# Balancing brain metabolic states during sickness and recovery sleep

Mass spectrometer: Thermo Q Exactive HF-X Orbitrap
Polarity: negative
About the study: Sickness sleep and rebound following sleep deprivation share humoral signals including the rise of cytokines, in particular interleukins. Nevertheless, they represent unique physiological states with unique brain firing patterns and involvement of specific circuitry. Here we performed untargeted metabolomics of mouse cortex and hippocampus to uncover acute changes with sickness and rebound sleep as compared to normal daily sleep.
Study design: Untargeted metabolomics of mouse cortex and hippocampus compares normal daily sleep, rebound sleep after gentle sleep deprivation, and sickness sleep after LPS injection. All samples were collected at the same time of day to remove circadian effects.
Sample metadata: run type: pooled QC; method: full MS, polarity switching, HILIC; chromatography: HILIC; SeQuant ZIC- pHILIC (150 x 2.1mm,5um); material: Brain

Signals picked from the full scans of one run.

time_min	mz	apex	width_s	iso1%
8.70	134.0464	3.4e5	8	-
8.72	202.0720	1.1e6	9	-
8.72	80.9746	9.1e5	27	-
8.72	125.0177	7.5e5	9	-
8.72	386.1462	6.7e5	6	-
8.72	172.9578	3.6e5	8	-
8.72	246.9051	3.3e5	38	-
8.74	392.2011	2.8e6	7	9
8.74	310.1255	1.6e6	8	14
8.74	92.0474	8.0e5	10	-
8.74	96.0202	7.4e5	10	-
8.76	347.0531	4.3e6	9	-
8.76	157.1234	4.1e6	7	-
8.76	87.0451	3.0e6	7	-
8.76	86.5149	2.5e6	10	-
8.76	131.0590	2.0e6	9	-
8.76	608.1953	1.3e6	7	29
8.76	89.0373	1.0e6	8	-
8.76	341.1498	5.1e5	12	-
8.76	654.3409	4.9e5	6	-
8.76	739.2652	4.4e5	7	-
8.76	86.7657	2.9e5	10	-
8.77	143.1076	3.1e6	9	-
8.77	693.1197	2.6e6	10	26
8.77	86.5157	1.9e6	10	-
8.77	477.1252	1.3e6	8	12
8.77	664.1185	7.1e5	9	-
8.77	249.0550	3.8e5	8	-
8.77	113.0549	3.1e5	9	-
8.79	121.0294	4.1e6	11	-
8.79	130.0504	1.1e6	11	-
8.79	283.1136	6.1e5	11	-
8.79	331.5553	5.5e5	9	-
8.81	152.5345	2.0e6	3	24
8.81	145.0615	6.8e5	4	-
8.81	253.1305	5.2e5	9	-
8.81	346.0394	5.0e5	4	-
8.81	242.0548	4.1e5	8	-
8.83	87.0451	3.2e6	7	-
8.83	87.0087	2.4e6	9	-
8.83	161.0454	1.8e6	4	-
8.83	127.0512	1.5e6	6	-
8.83	458.0485	5.5e5	6	-
8.83	424.0331	3.0e5	13	-
8.85	121.0294	4.1e6	10	-
8.85	101.0607	4.0e6	11	-
8.85	89.0437	3.1e6	4	-
8.85	129.0920	2.4e6	17	-
8.85	80.9746	1.5e6	4	-
8.85	793.1725	3.9e5	7	-
8.87	143.1078	3.3e6	25	-
8.87	653.1403	3.0e6	6	20
8.87	146.0457	1.0e6	3	-
8.89	147.0298	4.3e6	11	-
8.89	153.5324	1.4e6	4	17
8.89	302.0994	3.5e5	8	-
8.90	418.0691	8.3e5	7	-
8.90	86.9747	4.3e5	38	-
8.90	498.1036	4.1e5	6	-
8.90	306.1080	3.3e5	11	-
8.92	306.0659	2.5e6	11	-
8.92	306.0847	1.7e6	7	-
8.92	102.0559	1.4e6	4	-
8.92	306.0899	1.0e6	6	-
8.92	969.1873	8.5e5	9	29
8.92	286.0600	5.5e5	10	-
8.92	306.0469	3.9e5	4	-
8.92	304.5233	3.4e5	9	-
8.92	157.0869	3.3e5	339	-
8.92	307.6417	3.2e5	9	-
8.92	408.0112	3.0e5	10	-
8.94	76.5206	2.9e6	10	-
8.94	188.0564	2.1e6	3	-
8.94	288.0660	2.1e6	10	11
8.94	177.0339	7.3e5	10	-
8.94	135.5407	6.8e5	10	-
8.94	129.5406	5.8e5	9	-
8.94	153.0331	5.0e5	4	-
8.94	153.0669	4.1e5	8	-
8.94	179.0462	3.4e5	10	-
8.94	185.0567	3.4e5	10	-
8.94	257.0545	3.1e5	7	-
8.96	80.9746	3.2e6	9	-
8.96	307.0745	3.1e6	10	-
8.96	145.0755	1.9e6	7	-
8.96	254.0783	1.7e6	10	12
8.96	166.9936	1.4e6	150	-
8.96	228.0990	1.2e6	9	12
8.96	210.0884	9.0e5	10	-
8.96	218.0669	9.0e5	7	-
8.96	143.0461	7.9e5	8	-
8.96	160.0073	6.8e5	10	-
8.96	388.0585	6.7e5	8	-
8.96	260.0889	4.2e5	10	-
8.98	138.0196	3.7e6	20	-
8.98	613.1608	3.1e6	10	23
8.98	76.5200	3.0e6	11	-
8.98	174.9566	2.8e6	8	-
8.98	431.0911	1.1e6	12	-
8.98	153.5365	4.7e5	9	-
8.98	227.0439	4.5e5	6	-
8.98	197.0567	4.3e5	10	-
8.98	135.0451	3.9e5	28	-
8.98	76.7708	3.8e5	12	-
8.98	171.0774	3.5e5	9	-
8.98	99.0451	3.2e5	28	-
9.00	291.1312	1.2e6	6	-
9.00	306.1219	1.2e6	6	-
9.00	101.0720	1.1e6	8	-
9.00	121.0407	8.5e5	17	-
9.00	107.0250	5.5e5	8	-
9.00	482.0406	4.7e5	13	-
9.00	635.1428	3.4e5	11	-
9.02	152.0595	3.3e6	3	-
9.02	125.0356	7.6e5	9	-
9.02	244.9082	3.7e5	10	-
9.02	109.0406	3.7e5	9	-
9.02	82.0298	3.5e5	12	-
9.02	410.0502	3.1e5	8	-
9.03	328.0584	1.5e6	11	12
9.03	144.0667	9.4e5	9	-
9.03	145.0660	8.3e5	10	-
9.03	167.0437	3.4e5	8	-
9.03	128.0243	3.3e5	11	-
9.03	314.0970	3.3e5	6	-
9.03	103.9988	3.2e5	37	-
9.05	121.0294	3.9e6	12	-
9.05	131.0461	2.4e6	9	-
9.05	487.1781	1.8e6	7	-
9.05	131.0009	8.4e5	8	-
9.05	100.0404	3.6e5	13	-
9.05	292.1152	3.6e5	8	-
9.07	129.0193	2.4e6	20	-
9.07	80.9746	1.9e6	4	-
9.07	231.0622	1.7e6	8	-
9.07	263.0091	1.2e6	9	-
9.07	199.1703	1.0e6	324	-
9.07	168.0278	8.0e5	10	-
9.07	365.1352	7.9e5	10	-
9.07	76.9700	7.6e5	39	-
9.07	220.1787	7.0e5	415	-
9.07	357.1336	6.1e5	8	-
9.07	102.0475	5.5e5	11	-
9.07	234.9234	4.4e5	12	-
9.07	71.0138	4.3e5	10	-
9.07	107.0664	3.4e5	10	-
9.07	126.0308	3.3e5	32	-
9.09	315.0810	2.6e6	8	12
9.09	145.5331	9.3e5	7	-
9.09	146.5612	9.1e5	7	-
9.09	349.0188	4.3e5	8	-
9.09	103.0530	4.1e5	9	-
9.09	134.0491	3.9e5	10	-
9.09	170.0458	3.6e5	10	-
9.09	301.9658	3.5e5	6	-
9.11	293.0990	1.7e6	9	14
9.11	172.9008	5.7e5	29	-
9.11	250.0195	4.7e5	8	-
9.11	423.0302	3.2e5	10	-
9.11	129.0322	3.0e5	9	-
9.11	327.9969	3.0e5	8	-
9.13	174.9566	4.5e6	10	-
9.13	175.0247	2.7e6	10	-
9.13	321.1302	3.7e5	7	-
9.15	158.9519	3.4e6	4	-
9.15	96.9695	2.4e6	28	-
9.15	182.0586	2.0e6	3	-
9.15	250.0098	8.0e5	6	-
9.16	154.0621	1.2e6	22	-
9.16	261.0728	1.2e6	7	-
9.16	329.1119	7.7e5	7	-
9.16	388.0585	5.7e5	10	-
9.16	204.0512	5.5e5	8	-
9.16	501.0687	4.6e5	6	-
9.16	766.1086	3.4e5	7	-
9.16	93.0188	3.0e5	21	-
9.18	115.0763	4.3e6	21	-
9.18	148.0517	2.2e6	12	-
9.18	163.0734	9.5e5	49	-
9.18	411.0939	5.9e5	4	-
9.18	236.9293	5.7e5	9	-
9.18	254.6978	5.4e5	10	-
9.18	80.9690	5.1e5	9	-
9.18	343.0570	4.2e5	16	-
9.18	103.9988	2.9e5	16	-
9.20	114.0195	1.7e6	4	-
9.20	115.0035	1.3e6	6	-
9.20	292.0625	5.5e5	9	-
9.20	154.0274	3.0e5	7	-
9.22	264.0407	2.8e6	8	5
9.22	122.9852	1.7e6	9	-
9.22	95.9617	1.2e6	8	-
9.22	244.9385	1.1e6	7	-
9.22	346.0225	8.5e5	6	-
9.22	184.9385	7.0e5	8	-
9.22	382.5505	5.6e5	9	-
9.22	82.9789	4.8e5	9	-
9.24	222.9234	4.0e6	10	-
9.24	204.9128	1.6e6	9	-
9.24	152.0117	1.4e6	8	-
